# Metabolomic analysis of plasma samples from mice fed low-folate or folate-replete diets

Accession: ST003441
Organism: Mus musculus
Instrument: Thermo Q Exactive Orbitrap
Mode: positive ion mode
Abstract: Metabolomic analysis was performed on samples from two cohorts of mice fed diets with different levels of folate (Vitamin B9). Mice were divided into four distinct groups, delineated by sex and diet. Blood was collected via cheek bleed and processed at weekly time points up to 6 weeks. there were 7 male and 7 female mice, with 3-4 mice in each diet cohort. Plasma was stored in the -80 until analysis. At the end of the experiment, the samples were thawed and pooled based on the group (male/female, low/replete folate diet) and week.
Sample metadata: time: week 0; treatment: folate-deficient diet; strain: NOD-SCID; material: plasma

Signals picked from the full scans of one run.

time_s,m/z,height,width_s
619,216.014,2.8e5,9
619,105.104,2.7e5,12
619,750.342,2.3e5,13
619,166.071,2.2e5,21
619,681.312,1.6e5,14
619,277.116,1.4e5,6
619,762.589,1.3e5,15
619,146.027,1.3e5,6
621,714.471,4.0e5,15
621,188.055,3.4e5,11
621,327.008,2.1e5,212
621,105.954,2.0e5,90
621,868.513,1.9e5,8
621,234.025,1.7e5,8
621,290.020,1.6e5,7
621,266.115,1.5e5,20
621,237.996,1.4e5,8
621,136.022,1.3e5,18
621,251.054,1.2e5,25
622,327.127,4.1e5,11
622,683.177,3.3e5,9
622,227.064,3.0e5,9
622,681.858,2.5e5,15
622,192.032,2.3e5,13
622,279.155,1.8e5,11
623,123.040,6.9e5,99
623,744.535,5.8e5,15
623,104.111,5.3e5,8
623,710.875,3.5e5,6
623,194.118,3.4e5,199
623,182.084,3.3e5,15
623,122.071,3.2e5,25
623,750.392,3.0e5,5
623,750.095,2.9e5,11
623,716.238,2.9e5,6
623,236.073,2.7e5,38
623,144.048,2.1e5,21
623,141.051,1.7e5,43
623,324.845,1.2e5,53
623,157.097,1.2e5,8
624,265.111,1.1e6,26
624,245.113,4.5e5,15
624,751.345,4.1e5,6
624,683.360,3.4e5,9
624,191.128,2.8e5,318
624,180.087,2.6e5,13
624,715.853,2.4e5,11
624,744.441,2.3e5,11
624,104.078,2.3e5,14
624,653.476,2.0e5,15
624,400.243,1.8e5,206
624,710.645,1.5e5,11
625,176.067,1.0e6,10
625,332.156,2.7e5,10
625,653.518,2.4e5,6
625,405.199,2.3e5,37
625,212.012,1.8e5,12
625,241.118,1.6e5,10
627,121.966,3.5e5,228
627,781.812,3.3e5,11
627,873.727,1.3e5,15
627,98.984,1.2e5,8
627,170.117,1.1e5,76
628,191.066,3.4e5,11
628,207.124,1.5e5,71
628,683.449,1.4e5,11
629,235.913,9.1e5,125
629,323.181,6.2e5,11
629,289.150,3.6e5,13
629,652.387,2.2e5,8
629,213.048,1.9e5,17
629,241.154,1.7e5,111
629,212.081,1.6e5,26
629,262.151,1.1e5,7
630,203.053,3.6e5,14
630,653.432,3.0e5,12
630,747.437,1.2e5,8
630,780.550,1.2e5,17
630,193.095,1.1e5,17
631,751.594,3.0e5,10
633,683.086,2.5e5,11
633,168.138,2.3e5,195
633,715.616,2.2e5,10
633,749.892,1.8e5,14
633,822.909,1.6e5,17
633,781.612,1.4e5,8
633,868.452,1.3e5,12
633,714.518,1.3e5,6
633,243.145,1.1e5,8
634,744.726,3.1e5,31
634,314.123,2.9e5,12
634,710.967,1.5e5,17
635,309.165,1.4e6,19
635,164.067,2.6e5,49
635,751.644,2.5e5,17
635,803.467,1.2e5,13
636,291.155,3.9e5,14
636,715.663,2.6e5,15
636,744.822,2.1e5,6
636,781.559,2.0e5,29
636,331.147,1.8e5,10
636,711.011,1.4e5,11
637,235.092,1.5e6,14
637,262.139,5.0e5,11
637,781.762,2.2e5,13
637,710.830,1.9e5,12
637,781.911,1.5e5,10
637,716.192,1.5e5,11
637,284.995,1.5e5,8
637,257.074,1.4e5,6
637,164.008,1.1e5,7
637,261.155,1.1e5,7
638,263.013,1.2e6,12
638,228.196,3.8e5,262
638,715.806,3.2e5,6
638,251.041,2.7e5,12
638,142.026,2.6e5,13
638,287.001,2.3e5,10
638,277.139,1.3e5,6
640,271.027,1.1e6,11
640,653.607,5.2e5,7
640,245.038,4.9e5,13
640,231.098,3.3e5,15
640,278.987,2.5e5,10
640,267.020,2.1e5,10
640,353.191,1.8e5,6
640,150.027,1.4e5,132
640,252.048,1.4e5,31
640,293.009,1.2e5,10
640,265.009,1.2e5,6
640,204.134,1.2e5,14
640,685.011,1.2e5,10
641,527.158,4.8e5,8
641,190.993,2.9e5,8
641,716.283,2.4e5,10
641,626.372,1.5e5,13
641,651.561,1.2e5,7
642,295.149,1.5e6,10
642,682.040,3.8e5,7
642,681.903,3.5e5,10
642,298.137,2.4e5,7
642,715.900,1.7e5,13
643,232.140,9.9e5,11
643,714.326,2.3e5,19
643,873.630,2.3e5,6
643,212.176,2.2e5,40
643,147.113,2.1e5,8
643,781.660,1.8e5,13
643,248.042,1.7e5,11
643,213.123,1.3e5,51
644,781.711,2.6e5,11
644,172.116,1.9e5,141
644,682.994,1.8e5,14
644,243.097,1.4e5,7
644,618.181,1.3e5,14
644,261.108,1.2e5,8
646,221.077,5.9e5,8
646,683.497,2.6e5,11
646,626.455,2.3e5,15
646,822.961,2.0e5,11
646,212.081,1.7e5,22
646,716.148,1.1e5,15
647,710.783,2.9e5,18
647,749.991,2.6e5,11
647,679.793,2.2e5,12
647,714.231,1.9e5,19
647,438.171,1.4e5,5
647,133.061,1.3e5,6
647,300.891,1.2e5,5
648,308.091,6.8e5,53
648,715.709,2.7e5,14
648,625.077,2.4e5,9
648,822.855,1.9e5,24
648,190.119,1.9e5,13
648,970.475,1.2e5,11
648,750.245,1.1e5,9
648,300.983,1.1e5,34
649,653.737,3.1e5,9
649,785.586,2.9e5,62
649,750.143,2.8e5,13
649,212.013,2.2e5,33
649,681.948,2.0e5,26
649,357.933,1.8e5,26
649,87.399,1.8e5,27
649,212.179,1.6e5,15
649,456.840,1.5e5,21
650,176.961,8.5e5,22
650,414.884,3.7e5,18
650,787.663,1.8e5,24
650,807.570,1.8e5,68
652,714.422,2.5e5,17
652,853.557,2.3e5,11
652,710.922,1.9e5,11
652,414.808,1.1e5,24
653,336.894,6.2e5,14
653,416.860,5.7e5,11
653,811.602,3.8e5,64
653,383.217,3.7e5,515
653,751.494,3.0e5,17
653,714.375,2.3e5,11
